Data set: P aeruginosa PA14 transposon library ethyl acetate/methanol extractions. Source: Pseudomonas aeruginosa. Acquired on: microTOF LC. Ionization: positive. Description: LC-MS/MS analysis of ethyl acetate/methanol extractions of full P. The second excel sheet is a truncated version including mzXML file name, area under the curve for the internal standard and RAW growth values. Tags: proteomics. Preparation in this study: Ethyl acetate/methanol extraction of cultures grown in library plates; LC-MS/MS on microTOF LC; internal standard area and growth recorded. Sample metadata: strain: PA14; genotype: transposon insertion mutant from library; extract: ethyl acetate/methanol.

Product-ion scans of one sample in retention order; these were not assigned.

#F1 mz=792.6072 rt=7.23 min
m/z  rel_int
130.158  1000
131.166  324
129.103  230
128.147  103
274.169  103
495.263  94
74.096  91
790.413  91
169.084  76
139.071  73

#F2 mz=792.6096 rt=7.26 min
m/z  rel_int
130.158  1000
129.103  242
131.162  135
686.433  86
124.089  84
130.108  72
685.432  72
267.154  67
132.103  65
439.203  63

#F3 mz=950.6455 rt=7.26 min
m/z  rel_int
286.179  1000
288.195  818
287.183  252
289.196  156

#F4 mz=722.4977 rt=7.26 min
m/z  rel_int
685.435  1000
495.261  197
551.321  191
686.434  170
607.393  169
439.204  143
608.387  113
496.270  88
383.147  81
663.457  74

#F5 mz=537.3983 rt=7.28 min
m/z  rel_int
369.219  1000
467.302  688

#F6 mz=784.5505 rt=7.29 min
m/z  rel_int
122.097  1000
123.095  308
551.324  125
495.267  80
439.188  74
123.159  68
663.440  62
781.584  62
172.089  60
465.361  60

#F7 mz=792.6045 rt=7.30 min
m/z  rel_int
130.160  1000
129.101  583
131.163  145
685.449  125
471.141  102
223.250  91
124.081  77
86.094  68
288.201  62
189.070  60

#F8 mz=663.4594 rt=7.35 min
m/z  rel_int
495.265  1000
551.329  528
439.205  405
383.138  398
496.273  336
607.398  227
552.338  224
440.206  189
608.397  174
251.038  121

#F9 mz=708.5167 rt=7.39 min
m/z  rel_int
495.272  1000
607.392  770
439.202  533
663.450  361
551.342  347
608.404  285
383.149  146
440.207  146
251.050  139
233.151  124

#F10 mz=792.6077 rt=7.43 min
m/z  rel_int
130.158  1000
260.163  947
261.171  353
747.505  135
789.933  132
131.155  120
281.063  113
329.192  102
685.417  102
258.153  94

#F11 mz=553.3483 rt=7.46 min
m/z  rel_int
550.630  1000
497.275  827
551.627  348
498.285  306
298.336  101
482.245  90
260.173  85
251.127  72
397.189  66
441.239  66

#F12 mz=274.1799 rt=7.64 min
m/z  rel_int
272.199  1000
175.065  275
159.066  273
188.067  192
172.074  157
160.070  114
267.809  81
142.063  78
258.181  67
173.077  65

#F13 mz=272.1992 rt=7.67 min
m/z  rel_int
272.198  1000
270.183  309
172.071  242
184.070  242
186.076  219
175.058  205
159.066  158
185.076  149
168.076  119
189.086  79

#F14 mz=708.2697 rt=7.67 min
m/z  rel_int
667.228  1000
669.228  413
668.230  373
651.205  155
670.227  146
685.241  116
383.077  103
433.114  89
299.021  87
333.053  81

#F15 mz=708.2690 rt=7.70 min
m/z  rel_int
667.234  1000
669.227  383
668.236  266
670.230  173
433.116  102
651.201  98
685.238  94
383.081  76
653.200  66
333.064  60

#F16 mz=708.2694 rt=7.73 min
m/z  rel_int
667.238  1000
669.234  591
668.240  383
317.032  160
433.118  139
651.198  137
670.242  135
333.057  129
286.182  113
611.173  90

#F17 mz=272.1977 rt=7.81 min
m/z  rel_int
270.185  1000
184.079  907
185.077  739
175.058  646
159.069  615
160.065  609
173.078  242
186.080  224
174.055  211
172.073  193

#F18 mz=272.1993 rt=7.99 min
m/z  rel_int
272.199  1000
270.189  446
159.070  424
172.070  248
184.076  242
188.071  154
175.062  138
185.074  91
160.067  85
214.125  77

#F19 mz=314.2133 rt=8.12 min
m/z  rel_int
175.060  1000
188.065  317
159.070  165
146.063  156
200.065  123
189.077  117
202.077  105
240.128  96
216.088  93
154.066  81

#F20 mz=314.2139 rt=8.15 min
m/z  rel_int
175.061  1000
176.069  518
188.067  421
200.058  311
186.100  250
174.046  238
160.069  219
230.110  219
105.043  213
198.086  201

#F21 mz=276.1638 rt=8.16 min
m/z  rel_int
274.173  1000
175.060  456
146.057  173
193.999  128
91.956  82
147.035  80
176.060  80
212.012  77
118.049  71
188.061  68

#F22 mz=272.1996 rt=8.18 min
m/z  rel_int
272.198  1000
159.069  378
184.073  346
188.070  229
175.061  177
270.184  172
186.053  164
185.077  149
160.066  142
172.070  119

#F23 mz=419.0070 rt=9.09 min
m/z  rel_int
289.007  1000
307.020  833
308.017  374
290.010  339
332.974  177
333.985  174
301.012  161
276.931  139
259.952  133
292.902  127
